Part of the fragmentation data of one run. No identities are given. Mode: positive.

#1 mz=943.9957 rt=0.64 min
[
	943.989	100
	694.703	53
	354.073	50
	908.004	47
	605.640	43
	732.901	35
	324.001	34
	589.604	34
	818.938	33
	583.823	32
	734.097	31
	698.433	30
	937.677	29
	617.725	24
	925.098	18
]

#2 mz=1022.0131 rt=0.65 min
[
	943.969	100
	944.021	60
	945.030	29
	865.647	28
	944.980	27
	626.227	24
	945.972	24
	243.936	22
	639.677	22
	864.335	17
	774.567	17
	677.966	15
	661.812	14
	959.931	12
	945.336	12
	554.754	10
	698.949	10
	1008.038	10
	648.704	9
	944.442	6
	994.159	4
]

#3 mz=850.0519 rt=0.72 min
[
	808.001	100
	423.787	32
	544.000	32
	694.025	30
	478.807	29
	565.644	27
	456.922	26
	543.726	26
	693.990	26
	137.993	25
	307.961	24
	349.976	24
	618.753	23
	175.985	22
	405.850	22
	411.923	22
	605.610	22
	376.096	22
	768.021	21
	808.327	21
	161.211	20
	693.706	20
]

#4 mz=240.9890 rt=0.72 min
[
	197.117	100
	224.119	68
	196.113	60
	118.060	58
	123.007	56
	127.071	55
	150.956	53
	160.941	46
	168.083	46
	169.094	43
	164.077	42
	162.950	32
	167.068	32
	166.994	31
	134.938	28
]

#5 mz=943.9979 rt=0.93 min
[
	943.997	100
	480.477	31
	316.914	28
	652.688	28
	565.379	26
	750.581	26
	645.200	26
	442.467	25
	885.285	24
	657.763	20
	710.280	20
	520.066	19
	765.404	18
	318.940	18
	903.026	18
	681.712	16
	718.888	15
	735.991	15
	737.055	15
]

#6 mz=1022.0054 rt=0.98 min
[
	944.018	100
	101.002	86
	943.976	64
	519.490	55
	850.720	48
	946.032	45
	781.694	34
	588.256	32
	596.102	30
	836.966	28
	1003.915	27
	772.822	25
	788.062	25
	943.738	25
	681.816	24
	945.979	24
	944.979	22
	101.041	21
	947.012	19
	702.752	11
	855.277	11
	929.054	9
]

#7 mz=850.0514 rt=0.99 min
[
	808.003	100
	543.964	29
	339.933	27
	234.969	25
	675.977	25
	291.954	25
	465.015	25
	327.989	22
	700.649	22
	246.938	20
	329.982	20
	384.749	20
	635.951	19
	693.974	19
	319.929	18
	276.978	18
	812.673	18
	431.947	17
	695.427	16
	787.945	16
	809.063	16
	602.724	14
]

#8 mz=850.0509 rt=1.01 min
[
	807.996	100
	675.982	28
	359.958	21
	458.813	18
	544.976	18
	810.021	18
	538.828	17
	809.001	17
	635.886	16
	656.987	16
	810.997	15
	808.927	14
	804.591	14
	508.727	14
	618.694	14
	808.701	13
	149.957	12
	631.902	12
	815.654	12
	543.970	12
	316.985	12
	809.047	12
]

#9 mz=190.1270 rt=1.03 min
[
	114.091	100
	68.990	12
]

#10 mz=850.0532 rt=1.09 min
[
	808.001	100
	319.947	40
	726.357	38
	400.834	37
	808.992	34
	575.752	33
	694.136	33
	539.780	31
	810.008	31
	322.919	30
	675.982	30
	455.829	29
	632.112	29
	631.992	28
	808.564	28
	590.048	27
	676.981	27
	456.956	26
	585.955	26
	452.948	25
	431.946	24
	561.991	23
]

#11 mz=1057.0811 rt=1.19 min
[
	943.998	100
	136.076	77
	832.675	24
	384.839	23
	860.015	21
	995.890	21
	799.697	20
	809.691	19
	680.761	19
	945.974	19
	680.720	18
	816.063	17
	566.008	17
	944.994	17
	433.897	16
	768.992	16
	831.911	16
	942.423	16
	944.953	16
	962.027	16
	781.215	16
	938.986	15
]

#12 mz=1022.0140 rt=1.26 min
[
	943.991	100
	944.990	55
	101.007	42
	519.485	41
	541.293	41
	946.032	41
	194.983	36
	690.078	34
	717.640	34
	815.978	31
	826.816	30
	646.707	29
	497.752	27
	661.642	27
	945.059	25
	854.113	24
	484.665	22
	663.635	18
	769.693	18
	800.706	17
	1001.948	17
	944.949	15
]

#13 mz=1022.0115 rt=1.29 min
[
	943.985	100
	101.010	29
	528.478	29
	944.976	27
	820.653	24
	511.811	23
	608.739	21
	858.429	21
	802.588	20
	943.762	18
	944.625	18
	945.059	18
	633.058	16
	530.672	14
	719.134	14
	531.392	13
	817.810	12
	298.881	11
	583.703	11
	520.483	10
	949.126	7
	582.011	6
]

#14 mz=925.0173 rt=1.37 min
[
	922.009	100
	923.009	27
	789.991	18
	677.972	9
	565.964	4
	453.955	4
	657.980	4
	790.996	3
	628.006	3
	321.931	3
	455.941	3
	161.037	3
	563.969	3
	433.943	3
	678.952	3
	153.887	3
	543.959	2
	247.935	2
	770.992	2
	319.920	2
	431.939	2
	259.934	2
]

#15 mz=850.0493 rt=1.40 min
[
	808.004	100
	469.968	22
	523.949	22
	809.006	21
	675.995	20
	220.913	19
	633.409	19
	318.912	18
	448.735	18
	236.753	18
	451.987	17
	431.951	16
	136.071	16
	451.953	16
	563.979	15
	675.976	15
	365.138	15
	487.996	15
	152.977	14
	655.958	14
	570.782	14
	299.935	13
]

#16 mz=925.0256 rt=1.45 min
[
	922.009	100
	923.015	48
	789.993	17
	677.981	12
	545.959	5
	790.993	5
	155.983	4
	453.948	4
	321.932	4
	565.970	4
	921.893	3
	678.985	3
	566.950	3
	657.970	3
	808.008	3
	229.917	3
	658.006	3
	454.933	3
	413.950	2
	523.966	2
	635.972	2
	342.934	2
]

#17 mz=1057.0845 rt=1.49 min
[
	943.993	100
	136.073	78
	635.981	31
	117.993	29
	135.992	29
	521.892	28
	944.995	25
	486.766	24
	1035.930	24
	740.755	24
	891.757	23
	589.951	22
	944.968	21
	550.463	21
	773.652	20
	901.101	20
	135.920	20
	1039.917	19
	467.955	18
	137.073	18
	798.055	18
	632.768	17
]

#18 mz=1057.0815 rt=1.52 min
[
	943.997	100
	944.983	25
	136.073	24
	505.531	15
	554.158	14
	922.991	14
	329.888	13
	870.736	13
	926.241	12
	941.190	12
	154.095	11
	785.957	11
	883.574	11
	618.832	11
	879.992	11
	520.583	11
	730.407	10
	910.938	10
	943.310	10
	1039.937	10
	404.825	10
	777.826	10
]

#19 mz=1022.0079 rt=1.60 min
[
	943.990	100
	945.015	65
	1005.478	50
	944.954	48
	528.478	35
	773.009	32
	901.052	32
	690.595	31
	359.248	29
	643.698	29
	565.819	24
	995.663	24
	1001.972	24
	634.110	22
	824.694	22
	349.998	21
	900.132	20
	781.927	16
	771.731	12
	592.680	8
	691.752	7
]

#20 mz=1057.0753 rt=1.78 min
[
	943.969	100
	944.010	83
	136.072	76
	944.966	34
	945.977	32
	90.906	31
	769.373	23
	64.897	22
	626.704	21
	945.025	21
	594.819	19
	790.986	19
	193.037	18
	217.929	18
	985.029	18
	759.111	17
	1030.913	17
	947.514	16
	761.284	15
	829.743	15
	856.791	15
	560.765	15
]

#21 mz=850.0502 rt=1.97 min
[
	808.002	100
	636.965	30
	456.228	25
	539.507	23
	472.932	23
	676.960	23
	368.990	22
	459.986	22
	543.975	22
	618.015	21
	660.711	20
	219.973	20
	544.971	19
	626.082	19
	411.948	18
	636.026	18
	656.981	18
	721.735	18
	497.823	17
	689.660	17
	359.920	17
	451.962	16
]

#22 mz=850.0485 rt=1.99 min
[
	807.980	100
	808.017	75
	808.009	47
	808.986	32
	182.976	29
	694.003	29
	245.938	28
	691.035	26
	807.744	25
	245.081	24
	444.218	23
	605.688	22
	831.556	22
	655.960	20
	431.959	18
	451.966	18
	497.193	18
	543.977	16
	583.957	16
	307.968	15
	808.378	14
	563.110	10
]

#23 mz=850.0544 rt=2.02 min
[
	807.993	100
	563.967	24
	809.025	22
	805.771	17
	594.557	15
	171.017	15
	308.873	14
	433.951	14
	692.396	14
	245.932	14
	684.984	14
	687.878	13
	657.476	13
	814.364	13
	431.959	12
	808.983	11
	596.786	11
	808.938	11
	583.967	10
	523.940	9
	796.852	9
	490.779	9
]

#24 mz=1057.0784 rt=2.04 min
[
	136.075	100
	943.987	87
	944.076	44
	944.929	42
	945.009	35
	946.080	34
	945.988	33
	140.959	32
	412.845	28
	684.906	27
	945.066	27
	427.009	24
	527.019	24
	678.006	23
	436.758	21
	726.034	21
	943.566	21
	328.891	21
	622.153	21
	821.319	19
	691.176	18
	132.906	18
]

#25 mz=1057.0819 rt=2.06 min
[
	136.072	100
	943.986	70
	943.279	25
	944.992	21
	114.106	20
	133.982	20
	364.997	20
	141.089	19
	602.733	19
	137.082	18
	308.999	18
	791.014	18
	874.315	18
	947.801	17
	427.840	16
	207.036	16
	327.236	15
	944.972	15
	138.164	15
	945.958	15
	503.765	14
	643.840	12
]

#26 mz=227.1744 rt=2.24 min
[
	114.091	100
	77.099	40
	98.965	38
	156.976	27
	148.952	25
	153.895	25
	118.966	19
	96.082	18
	146.907	12
	115.101	10
]

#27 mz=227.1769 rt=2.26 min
[
	114.092	100
	184.971	23
	184.930	23
	97.064	22
	188.058	21
	185.968	19
	198.910	13
	170.099	11
	179.154	7
]

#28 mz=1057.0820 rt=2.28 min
[
	136.073	100
	943.987	87
	945.005	45
	154.072	27
	137.076	25
	944.961	23
	408.747	22
	688.725	21
	683.818	21
	114.102	20
	156.954	19
	301.050	19
	791.614	19
	933.628	18
	913.980	18
	134.968	17
	733.250	17
	848.387	17
	804.783	17
	512.793	17
	922.000	16
	344.000	15
]

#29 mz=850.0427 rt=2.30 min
[
	807.994	100
	808.992	26
	653.680	24
	520.678	21
	617.001	21
	255.961	19
	341.024	19
	780.431	19
	603.725	18
	701.992	18
	675.976	17
	369.915	15
	526.709	14
	210.146	14
	810.022	13
	411.968	13
	441.989	13
	675.702	12
	219.035	12
	705.048	12
	809.056	11
	451.953	10
]

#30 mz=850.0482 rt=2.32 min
[
	807.998	100
	810.003	30
	452.956	23
	245.941	22
	451.978	22
	133.982	20
	482.979	20
	693.952	20
	654.855	19
	149.955	19
	635.975	19
	675.981	18
	655.966	17
	809.025	17
	209.955	16
	401.017	16
	431.971	16
	544.966	15
	583.973	15
	807.822	15
	498.827	14
	737.027	14
]

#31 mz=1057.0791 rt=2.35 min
[
	136.073	100
	943.987	94
	944.980	44
	855.707	32
	611.772	27
	668.988	27
	483.347	26
	702.198	26
	87.081	23
	1039.917	22
	860.762	21
	727.725	21
	762.877	20
	825.443	20
	677.867	19
	677.970	19
	943.321	19
	700.253	18
	1014.866	18
	508.897	18
	678.665	18
	928.077	18
]

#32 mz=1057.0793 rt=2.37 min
[
	943.997	100
	136.074	80
	778.853	20
	943.401	17
	558.208	17
	638.795	17
	115.101	16
	649.691	15
	860.564	14
	864.761	13
	593.921	13
	946.021	13
	696.702	13
	545.719	12
	117.011	12
	592.729	12
	944.887	12
	1021.961	11
	921.969	11
	944.965	11
	830.001	10
	516.984	9
]

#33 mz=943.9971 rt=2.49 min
[
	697.727	100
	321.897	83
	678.981	74
	508.861	71
	135.007	69
	627.128	62
	541.844	60
	433.938	59
	651.859	59
	644.780	55
	669.055	48
	653.904	47
	902.965	43
	328.916	41
	716.472	41
	764.775	38
	647.714	36
	664.297	34
	385.765	29
	942.353	9
]

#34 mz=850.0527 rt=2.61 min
[
	808.003	100
	675.995	45
	346.971	44
	288.013	43
	380.987	39
	346.845	38
	322.901	35
	359.935	35
	656.895	33
	467.848	31
	677.069	31
	693.984	31
	809.991	31
	175.994	29
	497.788	27
	675.966	26
	808.988	25
	328.963	25
	316.708	24
	441.797	24
	476.089	24
	429.930	23
]

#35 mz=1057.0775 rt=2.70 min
[
	136.074	100
	943.989	98
	137.076	69
	698.763	49
	945.010	43
	114.102	42
	123.940	39
	675.946	37
	138.056	34
	296.981	33
	749.453	32
	879.957	31
	959.184	29
	77.028	28
	299.064	28
	562.047	28
	946.019	26
	949.745	26
	692.443	24
	536.856	23
	395.873	22
	927.301	22
]

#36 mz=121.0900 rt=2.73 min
[
	115.063	100
	91.054	77
	113.849	66
	109.069	49
	116.066	44
	57.961	23
]

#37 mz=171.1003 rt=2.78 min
[
	168.082	100
	167.068	37
	147.849	26
	169.078	17
	166.110	10
]

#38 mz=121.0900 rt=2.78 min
[
	116.068	100
	52.924	98
	80.931	96
	118.064	81
	89.991	75
	76.047	70
	101.089	68
	113.041	68
	115.053	68
	84.947	60
	89.114	23
]

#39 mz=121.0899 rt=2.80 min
[
	115.055	100
	111.092	67
	117.057	63
	57.043	60
	100.985	57
	118.066	55
	113.035	54
	66.095	48
	116.053	45
	106.100	44
	106.066	38
	63.069	37
]

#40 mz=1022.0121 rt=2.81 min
[
	388.871	100
	519.462	60
	744.845	60
	575.905	56
	653.680	54
	407.802	53
	474.843	49
	744.910	49
	647.710	47
	943.997	47
	536.852	46
	655.850	46
	960.547	46
	1001.910	44
	392.317	42
	761.763	42
	944.325	42
	532.104	37
	676.567	37
	529.307	35
	775.907	33
]

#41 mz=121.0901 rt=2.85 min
[
	115.054	100
	113.041	33
	118.064	26
	91.055	19
	117.058	19
	106.064	14
	116.059	12
	114.044	11
	93.130	9
	60.003	9
	106.113	8
	111.899	8
]

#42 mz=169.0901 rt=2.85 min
[
	167.074	100
	166.066	17
	140.058	17
	139.053	13
	141.067	7
	164.838	5
	81.978	4
	113.923	4
	143.070	4
	151.051	4
	166.131	4
	151.847	4
	57.925	4
	116.087	4
	150.184	4
	155.065	4
	71.922	4
	142.070	4
	118.894	4
	127.055	4
	154.065	4
	67.882	3
]

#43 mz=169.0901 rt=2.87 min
[
	167.074	100
	139.059	20
	115.056	17
	140.056	15
	166.061	14
	147.083	10
	85.967	9
	167.019	8
	132.107	8
	68.995	8
	166.190	7
	155.080	7
	72.094	7
	166.100	6
	142.844	6
	76.044	6
	140.912	6
	167.115	6
	161.052	6
	165.116	5
]

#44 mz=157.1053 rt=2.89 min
[
	121.078	100
	120.044	40
	150.095	16
	91.057	13
	105.058	12
	121.057	12
	117.058	12
	104.049	12
	122.080	11
	106.065	10
	133.053	8
	107.061	8
	119.064	7
	135.069	7
	136.072	7
	135.094	6
	145.087	6
	86.103	5
	104.988	5
	118.071	5
	146.060	5
	124.970	5
]

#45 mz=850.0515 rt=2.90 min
[
	807.998	100
	809.003	56
	433.934	35
	346.930	32
	543.977	32
	240.099	29
	456.824	29
	636.057	28
	750.118	28
	676.997	26
	583.775	25
	653.665	25
	674.674	23
	694.007	23
	550.860	22
	809.996	22
	462.953	21
	542.247	21
	675.962	21
	572.977	20
	695.994	20
	739.721	20
]

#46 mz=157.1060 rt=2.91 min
[
	120.045	100
	121.078	95
	121.053	25
	134.062	24
	117.057	21
	136.077	21
	133.051	18
	118.065	17
	104.050	15
	107.059	14
	105.058	10
	106.065	8
	122.080	7
	94.067	7
	119.062	6
	135.071	6
	132.044	5
	133.089	5
	146.055	5
	116.047	5
	148.078	5
	95.061	5
]

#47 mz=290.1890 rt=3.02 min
[
	202.106	100
	102.087	61
	123.114	56
	145.046	54
	168.045	47
	143.096	46
	128.104	39
	123.130	37
	240.158	37
	110.063	36
	99.972	34
	115.963	32
	191.943	31
	164.096	31
	150.946	29
	178.074	29
	87.939	28
	103.092	28
	158.885	26
	95.089	26
	99.044	26
	103.054	26
]

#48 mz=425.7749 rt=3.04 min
[
	202.108	100
	145.052	38
	285.191	29
	123.115	28
	102.092	27
	184.134	26
	327.233	22
	245.150	21
	125.135	19
	166.156	17
	205.016	16
	369.273	16
	285.700	15
	137.981	15
	92.965	15
	300.201	15
	227.135	14
	113.075	13
	234.172	13
	312.205	13
	297.685	13
	385.253	13
]

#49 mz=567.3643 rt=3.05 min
[
	202.108	100
	485.281	56
	486.293	35
	324.222	31
	230.018	29
	293.180	29
	194.000	28
	212.075	27
	310.214	26
	334.045	25
	368.271	23
	511.313	23
	309.226	22
	110.098	21
	123.122	20
	233.037	20
	317.073	20
	339.042	19
	248.909	19
	560.661	19
	523.357	18
	268.941	16
]

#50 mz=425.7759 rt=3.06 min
[
	202.107	100
	285.182	37
	111.103	28
	123.117	28
	184.138	28
	95.084	25
	202.060	25
	145.047	24
	245.159	24
	143.096	22
	203.113	22
	228.123	22
	145.072	21
	228.039	21
	243.150	20
	101.020	20
	174.996	20
	284.198	20
	286.178	20
	289.108	20
	146.047	20
	205.918	20
]

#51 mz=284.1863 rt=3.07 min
[
	202.107	100
	145.052	70
	203.110	57
	99.045	52
	123.118	49
	228.124	48
	131.075	41
	143.095	33
	110.096	32
	146.055	32
	114.023	28
	164.023	28
	126.049	27
	166.159	27
	103.056	26
	202.069	25
	227.152	24
	167.096	24
	102.088	23
	250.217	23
	229.116	21
	251.055	21
]

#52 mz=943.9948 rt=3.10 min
[
	166.161	100
	324.122	90
	635.018	88
	901.992	88
	630.328	84
	687.196	78
	154.161	72
	630.917	70
	612.901	68
	678.790	66
	489.880	60
	515.994	58
	881.346	58
	689.655	56
	398.841	54
	834.906	54
	547.241	52
	613.531	52
	489.123	46
	834.250	40
	658.038	34
	569.158	32
]

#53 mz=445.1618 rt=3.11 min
[
	428.134	100
	267.065	76
	429.138	45
	187.079	30
	154.053	27
	349.096	26
	410.123	26
	376.780	22
	321.076	21
	231.082	20
	256.079	20
	102.098	19
	147.078	19
	411.119	19
	293.088	19
	99.063	18
	145.067	18
	295.098	18
	322.044	18
	184.025	18
	191.089	18
	217.131	18
]

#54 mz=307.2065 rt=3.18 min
[
	202.111	100
	116.109	86
	145.050	84
	123.117	50
	178.103	32
	101.026	31
	114.093	29
	93.979	29
	160.071	28
	76.884	28
	102.093	26
	159.069	26
	108.092	26
	202.867	26
	165.096	25
	173.043	25
	117.113	25
	99.045	24
	120.056	24
	260.152	24
	144.065	24
	157.106	24
]

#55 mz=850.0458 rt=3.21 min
[
	807.999	100
	807.987	75
	655.985	40
	175.993	33
	460.990	32
	341.193	31
	563.960	31
	589.825	31
	471.951	31
	809.021	31
	394.895	30
	487.043	30
	323.220	29
	621.424	29
	675.974	29
	676.971	29
	330.293	28
	388.989	28
	194.003	27
	294.890	27
	320.905	27
	436.791	26
]

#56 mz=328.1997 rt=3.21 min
[
	145.051	100
	99.044	48
	146.057	32
	52.056	31
	142.913	31
	123.117	28
	202.107	28
	113.096	27
	228.117	26
	184.097	24
	144.067	22
	216.993	22
	254.130	21
	186.884	20
	271.172	16
	170.994	15
	312.849	12
	214.097	12
	108.096	11
]

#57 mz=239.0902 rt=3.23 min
[
	220.119	100
	121.092	57
	136.055	49
	237.074	49
	138.063	48
	174.996	46
	161.062	45
	175.091	44
	168.092	43
	191.153	43
	219.100	42
	165.032	38
	167.073	38
	109.067	37
	149.057	36
	164.052	35
	190.081	34
	197.123	34
	98.137	33
	196.107	33
	203.086	33
	193.084	31
]

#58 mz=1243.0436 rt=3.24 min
[
	305.003	100
	322.029	60
	178.100	32
	289.980	30
	307.008	23
	1027.236	22
	636.132	21
	262.250	18
	1135.554	18
	163.079	17
	139.914	17
	538.837	17
	990.396	17
	956.997	16
	148.043	16
	255.172	15
	185.106	15
	304.937	15
	317.123	15
	738.092	15
	828.053	14
	944.025	14
]

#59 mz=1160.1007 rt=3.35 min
[
	239.091	100
	240.090	28
	192.059	24
	241.090	21
	651.681	18
	137.129	17
	676.691	17
	896.410	16
	889.867	15
	222.133	14
	615.578	14
	655.762	14
	353.028	13
	896.732	13
	187.990	12
	358.864	11
	788.866	11
	927.646	11
	1115.974	10
	894.671	10
	611.029	9
	662.215	9
]

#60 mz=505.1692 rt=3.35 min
[
	205.102	100
	302.060	91
	222.126	85
	209.996	70
	304.061	54
	211.996	48
	303.058	47
	284.048	45
	219.991	40
	285.060	40
	312.060	39
	314.053	32
	224.134	30
	313.070	27
	295.929	26
	90.999	24
	98.117	24
	205.045	23
	221.123	23
	305.068	23
	315.049	22
	220.121	22
]

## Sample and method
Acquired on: maXis
Run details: run type: standard; dose: 10 µM; extract: methanol
Study: NIH Pharmacologically Active Library
